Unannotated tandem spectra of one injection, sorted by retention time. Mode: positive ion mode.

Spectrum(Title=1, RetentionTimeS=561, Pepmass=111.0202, m_z=[87.010, 88.005, 89.001, 89.095, 93.001, 97.009, 98.005, 100.012, 101.007, 107.014, 107.030, 108.979, 109.018, 111.022], ab=[30, 37, 25, 15, 26, 100, 22, 92, 30, 30, 27, 10, 57, 26])

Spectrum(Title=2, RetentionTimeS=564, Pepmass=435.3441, m_z=[90.976, 97.035, 191.905, 210.999, 238.906, 252.876, 252.927, 306.891, 316.798, 330.849, 390.267, 395.338, 419.080, 435.344], ab=[27, 28, 22, 24, 27, 26, 26, 23, 23, 24, 24, 25, 24, 100])

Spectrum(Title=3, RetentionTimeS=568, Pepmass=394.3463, m_z=[90.977, 158.966, 167.039, 168.046, 172.082, 185.888, 223.108, 226.946, 239.788, 322.249, 323.257, 324.268, 336.273, 394.347], ab=[7, 7, 6, 11, 6, 6, 7, 10, 6, 6, 18, 6, 10, 100])

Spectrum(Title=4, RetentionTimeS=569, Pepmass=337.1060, m_z=[139.989, 140.005, 168.033, 196.866, 196.980, 258.867, 260.158, 281.177, 292.139, 317.275, 319.318, 335.228, 337.105], ab=[8, 13, 23, 38, 33, 28, 27, 38, 25, 32, 23, 27, 100])

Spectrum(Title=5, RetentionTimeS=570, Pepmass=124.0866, m_z=[105.134, 124.087], ab=[4, 100])

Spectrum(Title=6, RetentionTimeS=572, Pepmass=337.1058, m_z=[80.949, 123.117, 190.913, 200.883, 218.104, 219.872, 226.950, 268.034, 301.800, 319.283, 335.213, 335.315, 337.104], ab=[19, 40, 61, 11, 27, 25, 61, 28, 28, 36, 37, 31, 100])

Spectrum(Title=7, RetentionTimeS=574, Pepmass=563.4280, m_z=[107.966, 137.129, 248.874, 256.270, 284.817, 329.826, 350.805, 369.308, 398.336, 420.326, 495.726, 561.300, 561.387, 563.428], ab=[37, 33, 31, 33, 29, 32, 30, 28, 33, 38, 30, 31, 28, 100])

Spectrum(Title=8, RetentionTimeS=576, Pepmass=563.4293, m_z=[98.914, 108.995, 137.143, 138.904, 158.964, 202.993, 226.951, 282.108, 369.298, 370.311, 380.220, 412.404, 561.406, 563.424], ab=[45, 47, 41, 51, 48, 65, 81, 56, 41, 39, 39, 44, 59, 100])

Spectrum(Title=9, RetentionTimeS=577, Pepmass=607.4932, m_z=[108.084, 109.103, 173.156, 185.100, 227.120, 253.015, 277.212, 313.274, 323.252, 381.162, 443.021, 483.368, 507.401, 590.477], ab=[33, 37, 35, 44, 45, 38, 100, 47, 39, 33, 33, 42, 42, 51])

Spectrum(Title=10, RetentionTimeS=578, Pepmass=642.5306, m_z=[98.984, 123.117, 261.227, 277.231, 292.881, 313.277, 314.283, 335.264, 336.260, 467.372, 507.404, 508.419, 573.483, 591.496], ab=[36, 36, 56, 46, 41, 100, 35, 37, 45, 81, 99, 62, 64, 43])

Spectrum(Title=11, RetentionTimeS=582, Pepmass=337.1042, m_z=[98.985, 120.982, 158.961, 170.931, 185.125, 190.906, 200.858, 222.918, 235.141, 241.185, 320.189, 320.346, 335.180, 337.104], ab=[34, 36, 46, 27, 35, 41, 46, 53, 50, 37, 44, 45, 35, 100])

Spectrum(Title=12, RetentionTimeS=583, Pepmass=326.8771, m_z=[90.977, 118.973, 158.967, 159.007, 191.013, 227.150, 233.899, 243.881, 251.910, 261.895, 262.890, 279.907, 280.924, 302.920], ab=[100, 28, 60, 37, 40, 30, 29, 35, 30, 42, 29, 29, 28, 42])

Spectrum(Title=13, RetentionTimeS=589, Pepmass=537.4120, m_z=[190.020, 194.957, 273.951, 274.145, 282.269, 284.820, 308.806, 363.788, 426.746, 427.798, 442.323, 446.770, 473.397, 537.409], ab=[21, 24, 20, 22, 23, 21, 20, 24, 21, 28, 32, 20, 25, 100])

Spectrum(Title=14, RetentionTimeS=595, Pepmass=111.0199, m_z=[88.003, 88.040, 88.103, 88.120, 89.001, 91.006, 92.905, 97.012, 98.960, 100.013, 108.113, 109.018, 111.018], ab=[45, 29, 45, 38, 53, 24, 17, 45, 20, 85, 58, 100, 44])

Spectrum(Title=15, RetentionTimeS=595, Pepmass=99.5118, m_z=[87.867, 97.010, 98.007], ab=[9, 100, 82])

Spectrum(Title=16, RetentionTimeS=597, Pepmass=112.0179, m_z=[78.911, 89.001, 93.885, 97.012, 99.953, 100.017, 100.955, 109.014, 110.010], ab=[84, 100, 96, 84, 57, 92, 63, 75, 75])

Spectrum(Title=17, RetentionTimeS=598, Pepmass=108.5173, m_z=[74.998, 77.997, 87.003, 89.007, 89.951, 90.944, 98.013, 99.013, 103.076, 106.013, 106.948], ab=[6, 7, 12, 17, 8, 6, 100, 9, 5, 9, 6])

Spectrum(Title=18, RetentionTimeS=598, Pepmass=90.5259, m_z=[78.999, 79.019, 83.997, 88.004, 88.022, 88.999, 89.020], ab=[7, 36, 9, 47, 100, 9, 6])

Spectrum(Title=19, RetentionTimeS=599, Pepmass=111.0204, m_z=[78.999, 87.003, 88.004, 88.023, 89.002, 96.010, 97.009, 98.008, 99.013, 100.014, 106.015, 107.014, 109.019, 111.020], ab=[21, 100, 61, 22, 42, 31, 89, 34, 91, 61, 43, 28, 78, 21])

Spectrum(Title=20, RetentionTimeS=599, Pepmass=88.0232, m_z=[74.936, 76.933, 77.997, 78.995, 79.029], ab=[52, 90, 100, 49, 73])

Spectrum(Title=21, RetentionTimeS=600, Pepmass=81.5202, m_z=[79.018, 80.018], ab=[100, 32])

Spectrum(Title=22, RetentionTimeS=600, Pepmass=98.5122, m_z=[77.998, 87.004, 88.022, 96.009, 97.009], ab=[14, 100, 8, 43, 13])

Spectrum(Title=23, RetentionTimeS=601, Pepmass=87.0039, m_z=[78.000, 87.004], ab=[27, 100])

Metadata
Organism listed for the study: Homo sapiens
Mass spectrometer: maXis
Preparation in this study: Products extracted in 50:50 ethanol/water, dried, resuspended with internal standards (fluconazole, amitriptyline); UPLC C18 column, maXis Q-TOF, positive ESI, data-dependent MS/MS, m/z 80-2000.
Study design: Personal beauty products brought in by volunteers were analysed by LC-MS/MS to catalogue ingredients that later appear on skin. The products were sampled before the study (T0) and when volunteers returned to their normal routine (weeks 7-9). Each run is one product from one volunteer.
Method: UPLC-Q-TOF maXis positive mode
Material: personal beauty product
Project: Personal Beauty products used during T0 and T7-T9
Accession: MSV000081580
